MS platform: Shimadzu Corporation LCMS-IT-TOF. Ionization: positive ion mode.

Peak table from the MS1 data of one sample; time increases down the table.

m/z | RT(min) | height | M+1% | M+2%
130.537 | 8.05 | 2.1e5 | - | -
178.063 | 8.05 | 1.7e5 | - | -
61.231 | 8.05 | 1.7e4 | - | -
110.516 | 8.07 | 1.4e5 | - | -
113.540 | 8.07 | 6.7e4 | - | -
154.992 | 8.07 | 5.6e4 | - | -
109.018 | 8.09 | 8.5e4 | - | -
104.545 | 8.09 | 6.9e4 | - | -
73.531 | 8.09 | 5.6e4 | - | -
70.507 | 8.09 | 4.9e4 | - | -
111.735 | 8.09 | 2.3e4 | - | -
139.015 | 8.10 | 9.4e4 | - | -
121.196 | 8.12 | 6.2e4 | - | -
111.771 | 8.12 | 3.0e4 | - | -
120.019 | 8.13 | 1.3e5 | - | -
62.039 | 8.13 | 4.0e4 | - | -
110.212 | 8.13 | 2.0e4 | - | -
128.070 | 8.15 | 5.3e4 | - | -
158.080 | 8.15 | 5.0e4 | - | -
109.521 | 8.15 | 4.3e4 | - | -
157.065 | 8.17 | 1.6e5 | - | -
174.414 | 8.17 | 1.2e5 | - | -
76.038 | 8.17 | 1.0e5 | - | -
121.478 | 8.17 | 7.9e4 | - | -
148.055 | 8.17 | 7.6e4 | - | -
120.073 | 8.17 | 3.0e4 | - | -
102.439 | 8.19 | 5.8e4 | - | -
186.363 | 8.20 | 1.2e5 | - | -
83.395 | 8.20 | 8.9e4 | - | -
64.013 | 8.20 | 3.0e4 | - | -
95.044 | 8.22 | 1.8e5 | - | -
115.046 | 8.22 | 1.4e5 | - | -
116.065 | 8.24 | 4.5e4 | - | -
161.082 | 8.24 | 3.8e4 | - | -
181.056 | 8.27 | 1.7e5 | - | -
89.502 | 8.29 | 2.0e5 | - | -
113.048 | 8.29 | 1.8e5 | - | -
102.487 | 8.29 | 2.3e4 | - | -
129.053 | 8.30 | 1.1e5 | - | -
102.530 | 8.30 | 1.0e5 | - | -
102.435 | 8.30 | 9.6e4 | - | -
70.506 | 8.30 | 3.6e4 | - | -
111.771 | 8.30 | 3.0e4 | - | -
182.987 | 8.32 | 1.5e5 | - | -
194.087 | 8.32 | 1.2e5 | - | -
91.050 | 8.32 | 5.6e4 | - | -
184.089 | 8.32 | 5.5e4 | - | -
121.193 | 8.34 | 8.1e4 | - | -
154.992 | 8.34 | 3.6e4 | - | -
116.103 | 8.35 | 4.0e4 | - | -
116.070 | 8.37 | 1.1e5 | - | -
83.392 | 8.37 | 9.4e4 | - | -
163.127 | 8.37 | 7.7e4 | - | -
121.535 | 8.38 | 1.2e5 | - | -
83.428 | 8.38 | 2.3e4 | - | -
127.319 | 8.42 | 1.4e5 | - | -
132.094 | 8.42 | 1.2e5 | - | -
167.103 | 8.42 | 4.3e4 | - | -
127.371 | 8.44 | 1.9e5 | - | -
99.077 | 8.45 | 1.8e5 | - | -
83.396 | 8.49 | 5.1e4 | - | -
61.213 | 8.49 | 3.0e4 | - | -
62.040 | 8.50 | 5.8e4 | - | -
137.989 | 8.50 | 5.3e4 | - | -
83.512 | 8.50 | 2.3e4 | - | -
61.186 | 8.50 | 2.0e4 | - | -
110.212 | 8.52 | 3.0e4 | - | -
129.054 | 8.54 | 6.4e4 | - | -
101.809 | 8.54 | 3.3e4 | - | -
158.081 | 8.54 | 3.3e4 | - | -
102.487 | 8.54 | 3.0e4 | - | -
174.583 | 8.55 | 2.3e4 | - | -
70.506 | 8.55 | 2.3e4 | - | -
95.045 | 8.57 | 1.2e5 | - | -
151.109 | 8.57 | 6.9e4 | - | -
100.072 | 8.57 | 5.9e4 | - | -
121.473 | 8.59 | 5.1e4 | - | -
141.551 | 8.60 | 8.9e4 | - | -
70.510 | 8.60 | 6.6e4 | - | -
182.984 | 8.62 | 1.2e5 | - | -
140.062 | 8.62 | 4.0e4 | - | -
121.323 | 8.63 | 1.1e5 | - | -
188.064 | 8.63 | 7.9e4 | - | -
130.085 | 8.63 | 5.6e4 | - | -
114.556 | 8.63 | 4.3e4 | - | -
101.908 | 8.65 | 8.9e4 | - | -
186.110 | 8.65 | 4.1e4 | - | -
121.535 | 8.67 | 1.2e5 | - | -
154.990 | 8.67 | 1.0e5 | - | -
145.043 | 8.69 | 2.1e5 | - | -
121.464 | 8.70 | 2.3e4 | - | -
113.047 | 8.72 | 2.1e5 | - | -
181.061 | 8.72 | 2.0e5 | - | -
146.080 | 8.72 | 1.4e5 | - | -
115.044 | 8.72 | 1.2e5 | - | -
83.391 | 8.72 | 8.6e4 | - | -
139.050 | 8.72 | 8.6e4 | - | -
74.054 | 8.72 | 3.3e4 | - | -
199.090 | 8.75 | 3.9e4 | - | -
172.094 | 8.77 | 1.1e5 | - | -
170.053 | 8.79 | 1.4e5 | - | -
165.061 | 8.79 | 4.3e4 | - | -
169.126 | 8.79 | 3.6e4 | - | -
104.546 | 8.80 | 4.9e4 | - | -
110.519 | 8.82 | 1.8e5 | - | -
160.096 | 8.84 | 1.9e5 | - | -
189.048 | 8.84 | 3.3e4 | - | -
157.080 | 8.85 | 1.4e5 | - | -
149.021 | 8.85 | 1.0e5 | - | -
94.541 | 8.85 | 5.4e4 | - | -
186.015 | 8.85 | 5.1e4 | - | -
111.771 | 8.85 | 3.3e4 | - | -
61.231 | 8.85 | 2.0e4 | - | -
163.130 | 8.87 | 6.4e4 | - | -
61.186 | 8.87 | 2.3e4 | - | -
121.324 | 8.88 | 9.4e4 | - | -
121.484 | 8.88 | 4.3e4 | - | -
143.038 | 8.90 | 1.5e5 | - | -
132.094 | 8.90 | 1.2e5 | - | -
161.082 | 8.90 | 4.8e4 | - | -
131.531 | 8.94 | 2.1e5 | - | -
82.921 | 8.94 | 1.4e5 | - | -
133.098 | 8.94 | 1.1e5 | - | -
145.039 | 8.94 | 8.9e4 | - | -
119.024 | 8.94 | 4.6e4 | - | -
160.094 | 8.95 | 1.4e5 | - | -
116.103 | 8.95 | 5.9e4 | - | -
121.535 | 8.97 | 1.0e5 | - | -
153.541 | 8.99 | 2.2e5 | - | -
130.053 | 8.99 | 7.0e4 | - | -
76.037 | 9.00 | 3.9e4 | - | -
155.105 | 9.04 | 1.4e5 | - | -
83.396 | 9.04 | 5.5e4 | - | -
61.231 | 9.04 | 2.3e4 | - | -
188.127 | 9.07 | 1.6e5 | - | -
154.990 | 9.07 | 1.3e5 | - | -
167.008 | 9.07 | 3.8e4 | - | -
110.516 | 9.09 | 1.9e5 | - | -
121.321 | 9.10 | 8.7e4 | - | -
127.038 | 9.10 | 5.6e4 | - | -
102.487 | 9.10 | 2.0e4 | - | -
130.078 | 9.12 | 1.7e5 | - | -
94.542 | 9.12 | 8.7e4 | - | -
116.103 | 9.13 | 4.9e4 | - | -
61.186 | 9.15 | 3.3e4 | - | -
95.046 | 9.17 | 1.5e5 | - | -
114.556 | 9.17 | 3.3e4 | - | -
83.428 | 9.17 | 2.0e4 | - | -
149.021 | 9.19 | 5.9e4 | - | -
115.047 | 9.20 | 2.1e5 | - | -
102.530 | 9.20 | 1.6e5 | - | -
167.013 | 9.20 | 8.1e4 | - | -
83.393 | 9.22 | 9.1e4 | - | -
123.544 | 9.22 | 5.0e4 | - | -
173.561 | 9.22 | 2.3e4 | - | -
130.533 | 9.24 | 1.7e5 | - | -
172.092 | 9.24 | 7.8e4 | - | -
120.517 | 9.24 | 2.7e4 | - | -
83.512 | 9.24 | 2.4e4 | - | -
132.537 | 9.25 | 2.0e5 | - | -
110.518 | 9.25 | 1.7e5 | - | -
114.551 | 9.25 | 5.0e4 | - | -
157.079 | 9.25 | 4.0e4 | - | -
111.729 | 9.25 | 2.5e4 | - | -
102.435 | 9.27 | 1.0e5 | - | -
118.520 | 9.27 | 3.3e4 | - | -
143.040 | 9.29 | 1.4e5 | - | -
129.054 | 9.29 | 1.3e5 | - | -
70.510 | 9.29 | 4.2e4 | - | -
141.551 | 9.30 | 1.0e5 | - | -
194.080 | 9.30 | 9.7e4 | - | -
144.073 | 9.32 | 1.2e5 | - | -
163.062 | 9.32 | 1.1e5 | - | -
169.126 | 9.34 | 3.0e4 | - | -
190.082 | 9.37 | 1.6e5 | - | -
158.561 | 9.37 | 1.0e5 | - | -
155.106 | 9.37 | 7.1e4 | - | -
149.062 | 9.37 | 4.5e4 | - | -
120.021 | 9.38 | 9.7e4 | - | -
111.735 | 9.38 | 2.0e4 | - | -
130.537 | 9.40 | 2.0e5 | - | -
153.065 | 9.40 | 1.9e5 | - | -
109.018 | 9.40 | 1.0e5 | - | -
91.050 | 9.40 | 8.2e4 | - | -
114.556 | 9.40 | 5.1e4 | - | -
167.013 | 9.42 | 4.9e4 | - | -
110.517 | 9.44 | 2.1e5 | - | -
160.095 | 9.44 | 1.5e5 | - | -
110.212 | 9.44 | 2.3e4 | - | -
99.007 | 9.45 | 2.1e5 | - | -
182.984 | 9.45 | 1.4e5 | - | -
121.484 | 9.45 | 2.6e4 | - | -
129.054 | 9.47 | 1.9e5 | - | -
163.128 | 9.47 | 1.4e5 | - | -
102.439 | 9.47 | 1.2e5 | - | -
137.984 | 9.47 | 6.1e4 | - | -
61.213 | 9.47 | 2.6e4 | - | -
151.109 | 9.49 | 2.6e4 | - | -
83.392 | 9.50 | 8.9e4 | - | -
102.487 | 9.52 | 3.0e4 | - | -
